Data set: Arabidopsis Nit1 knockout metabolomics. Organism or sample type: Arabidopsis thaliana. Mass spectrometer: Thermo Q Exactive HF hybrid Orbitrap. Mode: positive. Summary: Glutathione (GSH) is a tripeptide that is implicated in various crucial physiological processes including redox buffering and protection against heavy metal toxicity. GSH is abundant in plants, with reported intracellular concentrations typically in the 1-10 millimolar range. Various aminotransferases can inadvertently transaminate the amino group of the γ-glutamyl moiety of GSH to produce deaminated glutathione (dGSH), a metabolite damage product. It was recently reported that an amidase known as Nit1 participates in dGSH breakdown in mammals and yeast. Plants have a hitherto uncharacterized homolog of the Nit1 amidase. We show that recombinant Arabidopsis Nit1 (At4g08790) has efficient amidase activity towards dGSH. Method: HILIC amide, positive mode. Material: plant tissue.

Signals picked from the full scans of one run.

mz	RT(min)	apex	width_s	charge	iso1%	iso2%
485.162	8.53	1.5e6	2	-	-	-
344.091	8.53	6.6e6	4	1	8	-
278.117	8.54	3.5e6	3	-	-	-
212.176	8.55	8.4e6	3	1	17	-
61.040	8.55	7.6e6	3	-	-	-
125.000	8.55	2.4e6	2	-	-	-
117.030	8.55	2.1e6	3	-	-	-
323.131	8.55	2.0e6	3	-	-	-
230.187	8.55	1.7e6	2	-	-	-
83.060	8.55	1.7e6	4	-	-	-
261.108	8.55	1.7e6	4	-	-	-
258.218	8.55	1.1e6	3	-	-	-
215.018	8.55	1.1e6	7	-	-	-
444.135	8.56	1.1e6	3	-	-	-
118.086	8.56	2.3e6	11	-	-	-
346.125	8.56	1.9e6	3	-	-	-
107.047	8.56	1.3e6	3	-	-	-
244.130	8.57	4.0e6	3	-	-	-
280.123	8.57	3.2e6	4	-	-	-
199.044	8.57	2.2e6	6	-	-	-
448.166	8.57	1.5e6	3	-	-	-
258.032	8.57	1.5e6	4	-	-	-
375.099	8.57	1.2e6	3	-	-	-
249.108	8.57	1.2e6	9	-	-	-
243.098	8.57	9.8e5	3	-	-	-
130.057	8.58	2.5e6	3	-	-	-
328.125	8.58	1.6e6	3	-	-	-
125.000	8.59	1.5e6	2	-	-	-
142.098	8.59	1.5e6	5	-	-	-
221.114	8.59	1.1e6	3	-	-	-
296.066	8.59	1.0e6	3	-	-	-
231.146	8.59	6.6e6	3	1	6	-
305.135	8.59	6.3e6	4	-	-	-
294.166	8.59	2.7e6	4	-	-	-
457.112	8.59	2.0e6	5	-	-	-
242.187	8.59	1.9e6	3	-	-	-
286.213	8.59	1.7e6	2	-	-	-
232.120	8.60	1.1e6	3	-	-	-
230.114	8.61	1.7e6	4	-	-	-
309.116	8.61	1.6e6	3	-	-	-
133.483	8.61	1.2e6	2	-	-	-
274.094	8.61	9.7e5	3	-	-	-
134.058	8.62	7.2e6	3	-	-	-
74.024	8.62	6.4e6	3	-	-	-
265.115	8.62	4.9e6	3	-	-	-
265.103	8.62	3.8e6	5	-	-	-
70.029	8.62	3.7e6	4	-	-	-
171.017	8.62	2.8e6	3	-	-	-
98.024	8.62	2.3e6	3	-	-	-
276.186	8.62	2.2e6	3	-	-	-
138.596	8.62	2.1e6	3	-	-	-
202.126	8.62	1.5e6	6	-	-	-
157.061	8.62	1.3e6	2	-	-	-
233.113	8.62	1.0e6	3	-	-	-
155.043	8.63	5.2e6	4	-	-	-
250.075	8.63	2.5e6	6	-	-	-
365.106	8.63	1.9e6	4	-	-	-
131.205	8.63	1.1e6	3	-	-	-
280.103	8.63	9.7e5	3	-	-	-
150.076	8.64	7.8e6	4	-	-	-
499.136	8.64	6.3e6	3	1	35	14
144.066	8.64	2.3e6	8	-	-	-
475.178	8.64	2.2e6	3	-	-	-
360.140	8.64	1.7e6	2	-	-	-
381.080	8.64	9.8e5	2	-	-	-
268.085	8.64	2.1e6	5	-	-	-
385.129	8.65	6.6e6	4	1	17	-
163.071	8.65	1.6e6	3	-	-	-
129.055	8.65	1.0e6	4	-	-	-
124.039	8.65	3.4e6	2	-	-	-
130.056	8.66	3.4e6	3	-	-	-
171.076	8.66	2.9e6	3	-	-	-
240.090	8.66	2.7e6	4	-	-	-
150.285	8.66	2.6e6	3	-	-	-
86.057	8.66	1.0e6	2	-	-	-
133.068	8.67	6.1e6	3	-	-	-
130.044	8.67	3.0e6	5	-	-	-
279.101	8.67	2.8e6	3	-	-	-
153.092	8.67	2.3e6	2	-	-	-
87.063	8.67	2.3e6	3	-	-	-
145.885	8.67	1.9e6	4	-	-	-
293.117	8.67	1.5e6	4	1	28	67
425.203	8.67	1.4e6	4	-	-	-
130.042	8.67	1.4e6	2	-	-	-
130.024	8.67	1.2e6	3	-	-	-
149.058	8.67	8.3e6	3	1	9	-
131.034	8.67	5.5e6	2	-	-	-
130.055	8.67	2.9e6	3	-	-	-
150.288	8.67	2.7e6	2	-	-	-
105.074	8.67	2.0e6	2	-	-	-
130.058	8.67	1.3e6	2	-	-	-
130.077	8.67	1.2e6	4	-	-	-
85.029	8.68	3.5e6	3	-	-	-
145.883	8.68	2.6e6	2	-	-	-
490.177	8.68	2.3e6	3	-	-	-
147.565	8.68	1.9e6	4	-	-	-
150.073	8.68	1.7e6	3	-	-	-
375.188	8.68	1.4e6	2	-	-	-
361.184	8.68	1.4e6	3	-	-	-
181.090	8.68	1.2e6	4	-	-	-
71.521	8.68	1.1e6	4	-	-	-
218.114	8.69	4.7e6	4	-	-	-
147.568	8.69	1.9e6	2	-	-	-
148.556	8.69	1.6e6	4	-	-	-
323.194	8.69	1.4e6	2	-	-	-
238.092	8.69	2.3e6	8	-	-	-
172.145	8.70	3.7e6	3	-	-	-
368.734	8.70	3.1e6	3	2	53	-
296.134	8.70	2.8e6	8	-	-	-
217.130	8.70	1.6e6	3	-	-	-
201.160	8.71	2.4e6	3	-	-	-
280.085	8.71	7.6e6	3	1	12	-
158.093	8.71	1.9e6	3	-	-	-
160.074	8.71	1.6e6	3	-	-	-
218.066	8.71	1.6e6	3	-	-	-
219.098	8.71	1.5e6	3	-	-	-
102.128	8.71	1.1e6	8	-	-	-
116.071	8.72	7.6e6	5	-	-	-
177.100	8.72	6.3e6	4	-	-	-
321.177	8.72	5.6e6	4	1	11	-
198.085	8.72	4.9e6	3	-	-	-
214.059	8.72	4.6e6	3	-	-	-
115.087	8.72	3.8e6	3	-	-	-
70.065	8.72	3.7e6	4	-	-	-
133.097	8.72	2.7e6	3	-	-	-
114.055	8.72	2.6e6	4	-	-	-
142.098	8.72	1.9e6	3	-	-	-
293.135	8.72	1.9e6	3	-	-	-
130.098	8.72	1.8e6	3	-	-	-
185.165	8.72	1.5e6	2	-	-	-
98.060	8.72	1.0e6	7	-	-	-
176.748	8.72	9.7e5	2	-	-	-
141.066	8.72	9.6e5	3	-	-	-
288.203	8.73	2.0e6	3	1	11	-
232.202	8.73	3.1e6	3	-	-	-
250.092	8.73	2.5e6	6	-	-	-
118.065	8.73	2.1e6	61	-	-	-
456.163	8.73	1.2e6	3	-	-	-
291.130	8.74	3.1e6	3	1	17	-
198.097	8.74	2.8e6	6	-	-	-
256.130	8.74	2.3e6	8	-	-	-
315.101	8.74	2.2e6	4	1	12	-
261.156	8.74	1.9e6	4	-	-	-
232.120	8.74	1.0e6	7	-	-	-
88.076	8.75	5.3e6	2	-	-	-
74.097	8.75	2.2e6	9	-	-	-
391.159	8.75	1.7e6	3	-	-	-
230.114	8.75	1.3e6	3	-	-	-
189.173	8.75	1.7e6	2	-	-	-
171.149	8.76	4.9e6	2	-	-	-
301.170	8.76	3.6e6	4	1	16	9
198.053	8.76	2.0e6	3	-	-	-
202.167	8.76	1.7e6	3	-	-	-
431.119	8.77	3.6e6	3	1	14	-
244.202	8.77	2.1e6	2	-	-	-
337.161	8.77	8.4e6	5	1	13	-
264.108	8.77	8.3e6	9	-	-	-
291.119	8.77	6.1e6	3	1	12	-
88.076	8.77	6.0e6	3	-	-	-
277.140	8.77	4.5e6	4	1	12	-
277.187	8.77	4.1e6	3	1	12	-
344.139	8.77	3.7e6	2	1	14	-
118.086	8.77	2.5e6	8	-	-	-
124.087	8.77	1.8e6	4	-	-	-
333.177	8.77	1.7e6	2	-	-	-
322.107	8.77	1.6e6	2	-	-	-
279.169	8.77	1.4e6	3	-	-	-
308.145	8.77	1.4e6	3	-	-	-
238.045	8.77	1.3e6	4	-	-	-
371.181	8.77	1.2e6	3	-	-	-
312.129	8.77	9.6e5	3	-	-	-
221.113	8.79	7.0e6	2	1	9	-
428.098	8.79	1.6e6	2	-	-	-
262.092	8.79	1.5e6	2	-	-	-
230.187	8.79	1.2e6	2	-	-	-
321.130	8.79	2.0e6	2	-	-	-
172.072	8.79	1.1e6	2	-	-	-
507.102	8.79	1.1e6	2	-	-	-
158.027	8.80	4.5e6	6	1	7	3
246.061	8.80	2.8e6	8	-	-	-
145.050	8.80	9.7e5	27	-	-	-
360.151	8.81	4.8e6	9	-	-	-
243.063	8.81	1.5e6	2	-	-	-
288.129	8.81	9.8e5	4	-	-	-
131.543	8.81	3.1e6	4	-	-	-
524.535	8.81	2.4e6	6	-	-	-
286.114	8.81	1.4e6	3	-	-	-
615.242	8.82	4.0e6	2	1	23	-
297.228	8.82	3.5e6	4	-	-	-
299.225	8.82	1.1e6	2	-	-	-
97.076	8.83	5.4e6	5	-	-	-
261.251	8.83	2.8e6	4	-	-	-
131.544	8.83	2.5e6	2	-	-	-
248.208	8.83	2.3e6	2	-	-	-
189.173	8.83	1.5e6	3	-	-	-
129.876	8.83	1.0e6	3	-	-	-
60.056	8.83	8.6e6	4	-	-	-
129.314	8.83	4.5e6	3	-	-	-
129.037	8.83	1.1e6	12	-	-	-
173.021	8.84	4.4e6	4	-	-	-
